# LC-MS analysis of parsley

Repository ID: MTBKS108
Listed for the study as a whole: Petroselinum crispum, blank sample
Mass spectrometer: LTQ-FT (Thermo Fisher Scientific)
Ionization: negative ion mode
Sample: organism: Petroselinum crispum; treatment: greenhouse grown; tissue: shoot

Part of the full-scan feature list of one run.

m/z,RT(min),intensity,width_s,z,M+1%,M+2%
509.131,42.02,1.7e4,19,-,-,-
473.167,42.05,5.2e4,14,1,22,-
377.182,42.05,3.7e4,14,1,20,-
723.365,42.05,2.9e4,15,1,31,-
545.225,42.05,2.5e4,14,1,23,-
515.177,42.05,2.4e4,17,-,-,-
811.287,42.05,1.8e4,12,1,41,-
569.224,42.08,6.4e4,14,1,29,-
504.152,42.08,3.1e4,30,-,-,-
499.240,42.08,2.2e4,16,-,-,-
819.329,42.08,1.9e4,12,1,46,-
361.166,42.08,1.8e4,14,-,-,-
737.323,42.12,8.8e4,12,1,29,-
526.218,42.12,2.5e4,12,-,-,-
581.607,42.12,2.4e4,35,-,-,-
650.031,42.12,2.2e4,10,-,-,-
519.245,42.12,2.1e4,26,-,-,-
453.235,42.12,1.8e4,12,-,-,-
613.916,42.12,1.8e4,30,-,-,-
895.324,42.12,1.7e4,12,1,55,-
480.457,42.12,1.7e4,18,-,-,-
491.050,42.12,1.7e4,30,-,-,-
679.152,42.16,9.1e4,14,1,26,-
761.324,42.16,3.2e4,18,1,43,-
691.318,42.16,2.6e4,10,1,25,-
1025.313,42.16,2.3e4,16,1,58,-
645.204,42.16,2.1e4,16,1,37,-
613.926,42.16,1.7e4,14,-,-,-
393.177,42.19,8.4e4,14,1,16,-
465.235,42.19,5.5e4,20,1,25,-
863.319,42.19,4.1e4,22,1,43,-
681.167,42.19,3.7e4,16,-,-,-
837.340,42.19,3.4e4,12,1,34,-
765.282,42.19,3.1e4,12,1,31,-
743.204,42.19,2.3e4,14,1,34,-
413.109,42.19,1.9e4,18,-,-,-
775.303,42.19,1.8e4,12,1,36,-
521.224,42.19,1.7e4,14,-,-,-
489.238,42.22,6.1e4,14,-,-,-
491.177,42.22,5.3e4,16,1,17,-
445.172,42.22,2.8e4,14,1,28,-
715.246,42.22,2.7e4,21,1,40,-
833.308,42.25,9.1e4,18,1,37,-
785.250,42.25,4.8e4,18,1,43,-
981.252,42.25,3.9e4,10,1,45,13
431.193,42.25,3.4e4,16,1,18,-
589.250,42.25,2.3e4,16,1,30,-
593.281,42.25,2.1e4,20,-,-,-
369.120,42.25,2.0e4,22,-,-,-
385.151,42.25,1.7e4,22,-,-,-
655.152,42.29,5.2e4,14,1,34,-
565.250,42.29,5.1e4,27,1,26,-
1127.310,42.29,3.0e4,12,1,43,-
526.197,42.29,2.4e4,16,-,-,-
581.585,42.29,2.3e4,10,-,-,-
546.129,42.29,2.1e4,16,1,24,-
650.007,42.29,2.1e4,18,-,-,-
567.209,42.29,2.0e4,14,1,23,-
809.287,42.29,1.8e4,18,1,49,-
979.366,42.32,6.9e4,16,1,52,-
515.271,42.32,3.8e4,16,-,-,-
969.418,42.32,3.1e4,14,1,50,-
891.350,42.32,2.2e4,18,1,38,-
1071.357,42.32,2.1e4,12,1,59,-
526.187,42.32,1.9e4,14,-,-,-
835.325,42.36,4.2e4,14,1,43,-
549.219,42.36,3.5e4,20,1,22,-
543.209,42.36,2.0e4,12,-,-,-
981.383,42.39,6.8e4,12,1,57,-
593.209,42.39,6.8e4,18,1,27,-
971.434,42.39,4.0e4,14,1,44,-
375.166,42.39,3.1e4,10,1,14,-
433.208,42.39,2.9e4,14,1,26,-
579.136,42.39,2.4e4,14,1,28,-
1035.319,42.39,2.4e4,18,1,59,16
879.387,42.46,3.9e4,16,1,42,-
881.403,42.46,3.9e4,12,1,49,-
797.345,42.46,3.4e4,12,1,38,-
861.434,42.46,2.3e4,16,1,47,-
381.192,42.49,3.3e4,16,1,29,-
584.163,42.49,2.8e4,23,-,-,-
1035.448,42.49,2.0e4,20,-,-,-
749.360,42.49,1.9e4,10,-,-,-
493.193,42.52,8.4e4,14,1,21,-
545.224,42.52,7.8e4,16,1,26,-
651.251,42.52,7.0e4,12,1,31,-
469.136,42.52,5.7e4,12,1,22,-
423.130,42.52,3.9e4,14,1,22,-
819.293,42.55,7.0e4,10,1,38,-
373.187,42.55,6.3e4,12,1,26,-
709.162,42.55,4.2e4,14,1,38,-
613.214,42.55,2.1e4,14,1,41,-
977.351,42.55,2.1e4,14,1,58,-
643.225,42.55,2.0e4,30,-,-,-
841.315,42.55,1.9e4,12,1,38,-
353.182,42.55,1.9e4,17,-,-,-
585.183,42.55,1.8e4,21,-,-,-
641.303,42.59,8.0e4,39,1,28,7
843.257,42.59,3.1e4,15,1,44,-
499.240,42.59,3.1e4,13,-,-,-
501.162,42.59,2.8e4,14,1,24,-
707.293,42.59,2.3e4,10,-,-,-
765.319,42.59,1.9e4,15,-,-,-
659.220,42.63,9.3e4,15,1,25,-
1035.263,42.63,8.3e4,11,1,40,14
871.325,42.63,5.3e4,13,1,45,-
877.371,42.63,4.4e4,19,1,44,-
781.220,42.63,4.0e4,21,1,56,-
581.576,42.63,3.7e4,15,-,-,-
526.190,42.63,3.6e4,22,-,-,-
649.998,42.63,3.4e4,13,-,-,-
893.309,42.63,3.0e4,13,1,54,-
477.141,42.63,2.8e4,13,-,-,-
480.437,42.63,2.6e4,13,-,-,-
785.265,42.63,2.4e4,13,-,-,-
552.501,42.63,2.2e4,10,-,-,-
526.202,42.63,2.0e4,34,-,-,-
671.256,42.63,1.9e4,13,-,-,-
442.002,42.63,1.9e4,11,-,-,-
1015.367,42.66,5.9e4,13,1,40,-
325.088,42.66,5.0e4,22,-,-,-
417.177,42.66,4.3e4,28,1,20,-
1023.263,42.66,3.2e4,20,1,43,-
1195.374,42.66,2.8e4,11,-,-,-
1111.389,42.66,2.5e4,14,1,83,-
777.319,42.66,2.5e4,20,1,36,-
633.241,42.66,2.2e4,22,-,-,-
967.404,42.66,2.1e4,26,1,53,-
581.599,42.70,4.7e4,15,-,-,-
650.021,42.70,4.3e4,29,-,-,-
526.211,42.70,4.3e4,20,-,-,-
613.909,42.70,3.5e4,29,-,-,-
959.341,42.70,3.3e4,18,-,-,-
690.645,42.70,3.2e4,27,-,-,-
480.453,42.70,3.2e4,20,-,-,-
736.687,42.70,3.1e4,24,-,-,-
1381.252,42.70,3.0e4,33,-,-,-
1107.320,42.70,2.9e4,18,1,70,-
552.521,42.70,2.8e4,23,-,-,-
1187.369,42.70,2.4e4,9,-,-,-
325.084,42.70,2.3e4,11,-,-,-
850.018,42.70,2.1e4,32,-,-,-
409.277,42.70,2.0e4,18,-,-,-
442.019,42.70,1.9e4,14,-,-,-
526.218,42.70,1.9e4,39,-,-,-
373.187,42.73,8.3e4,16,-,-,-
861.284,42.73,6.2e4,18,1,42,-
651.161,42.73,5.9e4,18,1,33,17
835.362,42.73,4.2e4,16,1,36,-
419.193,42.73,3.0e4,24,-,-,-
713.304,42.73,2.8e4,16,1,36,-
863.430,42.73,2.6e4,20,1,56,-
689.149,42.73,2.5e4,27,1,38,-
501.162,42.73,2.4e4,14,-,-,-
704.105,42.73,2.4e4,25,1,42,-
751.304,42.73,2.3e4,27,1,64,-
1021.320,42.73,2.2e4,33,1,44,-
1031.214,42.73,2.1e4,18,1,46,-
845.346,42.77,8.5e4,16,1,45,-
327.098,42.77,8.5e4,18,1,12,-
923.320,42.77,7.7e4,16,1,44,13
815.263,42.77,5.5e4,18,1,47,-
757.257,42.77,4.0e4,33,-,-,-
581.625,42.77,4.0e4,22,-,-,-
526.232,42.77,3.1e4,16,-,-,-
613.937,42.77,2.9e4,20,-,-,-
667.210,42.77,2.9e4,31,-,-,-
736.709,42.77,2.6e4,16,-,-,-
1007.362,42.77,2.6e4,11,-,-,-
690.677,42.77,2.5e4,18,-,-,-
581.635,42.77,2.5e4,14,-,-,-
526.241,42.77,2.4e4,14,-,-,-
480.480,42.77,2.2e4,12,-,-,-
552.541,42.77,2.2e4,20,-,-,-
1015.251,42.77,2.1e4,20,1,46,-
745.297,42.77,2.0e4,16,-,-,-
480.473,42.77,1.9e4,7,-,-,-
1051.296,42.81,5.0e4,16,1,58,-
325.085,42.81,4.7e4,20,-,-,-
130.241,42.81,3.7e4,18,-,-,-
650.041,42.81,3.6e4,14,-,-,-
652.210,42.81,3.4e4,11,-,-,-
545.189,42.81,2.5e4,16,-,-,-
673.176,42.81,2.4e4,25,1,33,-
629.192,42.81,2.4e4,20,1,34,-
850.046,42.81,2.2e4,14,-,-,-
480.462,42.81,2.2e4,20,-,-,-
685.330,42.81,1.7e4,14,-,-,-
515.142,42.85,5.4e4,18,1,26,-
805.315,42.85,3.3e4,18,1,38,-
861.211,42.85,3.3e4,16,1,39,-
613.923,42.85,2.6e4,28,-,-,-
721.293,42.85,2.6e4,27,-,-,-
841.206,42.85,2.5e4,16,-,-,-
1167.308,42.85,2.2e4,9,1,68,-
552.532,42.85,1.9e4,16,-,-,-
857.274,42.89,7.7e4,14,1,45,-
783.312,42.89,7.3e4,14,1,34,-
871.252,42.89,4.0e4,24,1,43,-
581.616,42.89,3.9e4,16,-,-,-
949.299,42.89,3.8e4,14,1,42,-
526.225,42.89,3.8e4,16,-,-,-
690.665,42.89,2.4e4,14,-,-,-
891.258,42.89,2.3e4,11,-,-,-
859.362,42.89,2.2e4,14,-,-,-
442.031,42.89,2.1e4,18,-,-,-
429.214,42.89,1.8e4,20,-,-,-
457.212,42.93,8.9e4,13,1,17,-
883.288,42.93,6.2e4,15,1,42,-
531.173,42.93,5.8e4,16,1,22,-
965.258,42.93,5.6e4,11,1,37,-
919.310,42.93,4.9e4,24,1,50,-
833.309,42.93,4.0e4,16,1,50,-
843.294,42.93,4.0e4,14,1,44,-
779.314,42.93,3.7e4,11,1,36,-
427.198,42.93,2.6e4,20,-,-,-
565.157,42.93,2.6e4,16,1,35,-
735.225,42.93,1.9e4,13,-,-,-
861.413,42.96,3.3e4,13,1,41,-
454.172,42.96,2.9e4,13,-,-,-
639.158,42.96,2.6e4,13,-,-,-
650.053,42.96,2.4e4,20,-,-,-
873.269,42.96,2.1e4,13,-,-,-
736.724,42.96,1.9e4,20,-,-,-
945.324,42.96,1.7e4,11,-,-,-
697.235,43.00,8.5e4,14,1,28,-
663.194,43.00,7.1e4,15,1,29,-
371.135,43.00,6.6e4,9,-,-,-
719.278,43.00,4.3e4,15,1,37,-
897.231,43.00,3.9e4,12,1,39,-
767.279,43.00,3.2e4,12,-,-,-
547.168,43.00,2.9e4,17,1,22,-
977.368,43.00,2.0e4,12,1,58,-
581.609,43.00,2.0e4,35,-,-,-
827.204,43.04,4.0e4,10,1,42,-
557.188,43.04,2.9e4,14,1,26,-
619.225,43.04,2.7e4,12,-,-,-
715.246,43.04,2.1e4,17,1,36,-
875.392,43.07,4.4e4,12,1,54,-
841.350,43.07,3.6e4,12,1,49,-
667.225,43.07,3.1e4,16,1,33,-
441.177,43.07,3.1e4,14,-,-,-
393.177,43.07,1.9e4,12,-,-,-
1049.408,43.07,1.9e4,12,1,45,-
337.093,43.10,7.5e4,20,1,16,-
549.220,43.10,5.2e4,16,1,22,-
341.125,43.10,4.8e4,10,1,17,-
833.345,43.10,4.5e4,16,1,41,-
651.267,43.10,4.1e4,14,1,38,-
1005.309,43.10,3.1e4,14,1,51,-
545.225,43.10,2.7e4,23,-,-,-
857.200,43.10,2.5e4,12,1,34,-
1011.465,43.10,2.4e4,14,1,56,-
783.235,43.13,7.3e4,14,1,38,-
749.194,43.13,3.8e4,16,1,32,-
753.225,43.13,2.8e4,14,1,46,-
631.261,43.13,2.4e4,16,-,-,-
1173.295,43.13,1.9e4,12,1,54,-
1039.293,43.13,1.7e4,10,1,54,-
957.251,43.17,3.4e4,16,1,45,-
649.235,43.17,3.2e4,14,1,35,-
345.156,43.17,2.5e4,16,-,-,-
387.130,43.17,2.4e4,14,-,-,-
559.298,43.17,2.2e4,14,-,-,-
613.214,43.20,4.9e4,14,1,25,-
1007.361,43.20,2.3e4,18,1,51,-
837.376,43.20,2.1e4,18,1,50,-
655.282,43.20,2.1e4,14,-,-,-
593.282,43.24,4.3e4,20,1,32,-
734.230,43.24,4.1e4,10,1,41,-
663.287,43.24,3.7e4,16,1,35,-
581.617,43.24,2.9e4,12,-,-,-
650.041,43.24,2.5e4,12,-,-,-
803.335,43.24,2.1e4,12,1,62,-
1011.393,43.24,2.1e4,12,1,41,-
690.665,43.24,1.8e4,22,-,-,-
809.288,43.27,2.3e4,20,1,42,-
977.481,43.27,2.3e4,12,1,42,-
1093.232,43.27,2.0e4,18,1,57,-
1100.325,43.27,1.9e4,14,1,58,-
1143.342,43.27,1.9e4,18,1,46,-
973.450,43.30,7.4e4,12,1,43,17
454.166,43.30,3.9e4,12,1,24,-
629.245,43.30,3.1e4,16,1,32,-
1137.294,43.30,2.3e4,20,-,-,-
517.120,43.30,2.3e4,16,-,-,-
581.623,43.30,2.3e4,16,-,-,-
873.340,43.30,2.1e4,14,1,45,-
771.199,43.33,4.1e4,24,1,34,9
1095.487,43.33,3.8e4,10,1,47,-
617.209,43.33,2.9e4,14,1,32,-
581.631,43.33,2.4e4,14,-,-,-
955.272,43.33,2.3e4,12,1,33,-
526.239,43.33,2.1e4,20,-,-,-
650.054,43.33,2.1e4,10,-,-,-
435.130,43.33,2.1e4,18,1,28,-
613.940,43.33,1.9e4,14,-,-,-
480.481,43.33,1.8e4,14,-,-,-
507.199,43.33,1.7e4,18,-,-,-
543.172,43.37,9.1e4,14,1,28,-
1005.382,43.37,2.0e4,16,1,62,-
524.199,43.37,1.8e4,24,-,-,-
881.402,43.41,2.6e4,14,1,43,21
529.157,43.44,2.0e4,22,1,36,-
567.266,43.44,1.8e4,12,-,-,-
613.923,43.44,1.7e4,10,-,-,-
969.419,43.47,6.4e4,22,1,46,-
591.266,43.47,5.2e4,31,1,28,-
645.204,43.47,2.1e4,18,1,38,-
697.365,43.50,8.2e4,13,1,36,-
688.225,43.50,5.0e4,11,1,36,-
734.230,43.50,4.8e4,9,1,32,-
517.157,43.50,4.0e4,22,1,28,-
637.141,43.50,2.5e4,20,1,37,-
1001.279,43.50,1.8e4,13,-,-,-
383.135,43.53,6.1e4,7,1,21,-
651.251,43.53,3.2e4,13,-,-,-
377.182,43.53,2.5e4,15,-,-,-
809.381,43.53,1.9e4,13,-,-,-
931.288,43.53,1.8e4,15,1,42,-
535.183,43.53,1.7e4,15,-,-,-
847.325,43.57,7.6e4,15,1,41,-
1027.402,43.57,7.0e4,13,1,52,19
347.171,43.57,3.1e4,15,-,-,-
1011.466,43.57,3.0e4,13,1,63,-
526.212,43.57,2.5e4,40,-,-,-
1097.392,43.57,2.4e4,15,1,36,-
855.388,43.57,2.1e4,19,1,31,-
1199.332,43.57,1.7e4,11,1,58,-
545.188,43.59,8.8e4,17,1,24,-
341.125,43.59,4.4e4,9,1,17,-
825.210,43.59,2.6e4,13,1,39,-
581.601,43.59,2.5e4,40,-,-,-
650.024,43.59,2.3e4,25,-,-,-
957.289,43.59,2.3e4,11,1,34,-
690.649,43.59,1.8e4,23,-,-,-
1381.257,43.59,1.7e4,17,-,-,-
613.912,43.59,1.7e4,19,-,-,-
1085.387,43.63,8.6e4,11,1,59,23
905.309,43.63,8.4e4,15,1,50,10
1093.434,43.63,7.6e4,13,1,48,18
463.183,43.63,7.1e4,15,1,17,-
975.299,43.63,7.0e4,13,1,38,-
889.371,43.63,6.4e4,13,1,48,12
1179.363,43.63,6.0e4,13,1,54,31
547.204,43.63,5.8e4,25,1,23,-
581.591,43.63,3.1e4,11,-,-,-
1069.451,43.63,2.9e4,11,1,60,26
650.012,43.63,2.8e4,9,-,-,-
613.901,43.63,2.4e4,9,-,-,-
480.448,43.63,2.3e4,32,-,-,-
783.236,43.63,2.1e4,19,-,-,-
753.225,43.63,2.1e4,17,-,-,-
913.372,43.66,3.0e4,13,1,39,-
335.172,43.66,1.8e4,20,-,-,-
526.194,43.66,1.7e4,6,-,-,-
977.257,43.69,5.7e4,14,1,46,20
433.208,43.69,2.6e4,17,-,-,-
771.236,43.69,2.0e4,13,1,40,-
349.187,43.69,2.0e4,20,-,-,-
535.313,43.69,1.8e4,60,-,-,-
1007.267,43.69,1.7e4,12,1,56,-
1059.320,43.72,5.4e4,14,1,48,-
989.330,43.72,5.3e4,14,1,38,-
973.392,43.72,3.0e4,12,1,58,-
650.036,43.72,2.0e4,14,-,-,-
693.233,43.75,7.0e4,14,1,30,8
443.193,43.75,3.6e4,12,1,19,-
855.257,43.75,3.5e4,12,1,42,-
711.178,43.75,3.5e4,16,1,35,-
856.363,43.75,2.0e4,16,-,-,-
837.246,43.75,1.8e4,16,1,44,-
651.267,43.79,4.1e4,16,1,42,-
526.204,43.79,3.1e4,32,-,-,-
581.592,43.79,2.7e4,12,-,-,-
581.188,43.79,2.4e4,16,-,-,-
863.320,43.79,2.3e4,12,1,38,-
485.224,43.79,1.8e4,14,1,24,-
552.514,43.79,1.8e4,18,-,-,-
584.163,43.79,1.7e4,18,-,-,-
619.188,43.82,8.1e4,17,1,30,6
521.203,43.82,7.9e4,17,1,28,-
355.086,43.82,5.0e4,14,1,14,-
413.146,43.82,2.2e4,19,1,20,-
1067.361,43.82,2.0e4,12,1,56,-
839.335,43.86,8.8e4,13,1,41,11
639.157,43.86,6.9e4,15,1,32,-
931.346,43.86,4.6e4,21,1,48,-
901.299,43.86,4.3e4,17,1,38,-
991.344,43.86,3.6e4,15,1,62,-
1089.330,43.86,2.4e4,13,1,60,-
469.127,43.86,2.1e4,21,1,36,-
465.271,43.90,9.0e4,13,1,22,-
825.228,43.90,5.5e4,15,1,39,10
935.413,43.90,3.6e4,13,1,52,-
593.152,43.90,1.9e4,11,-,-,-
595.224,43.97,5.1e4,39,1,29,-
887.319,43.97,3.6e4,15,1,40,-
581.581,43.97,1.8e4,15,-,-,-
581.318,44.01,2.7e4,21,1,31,-
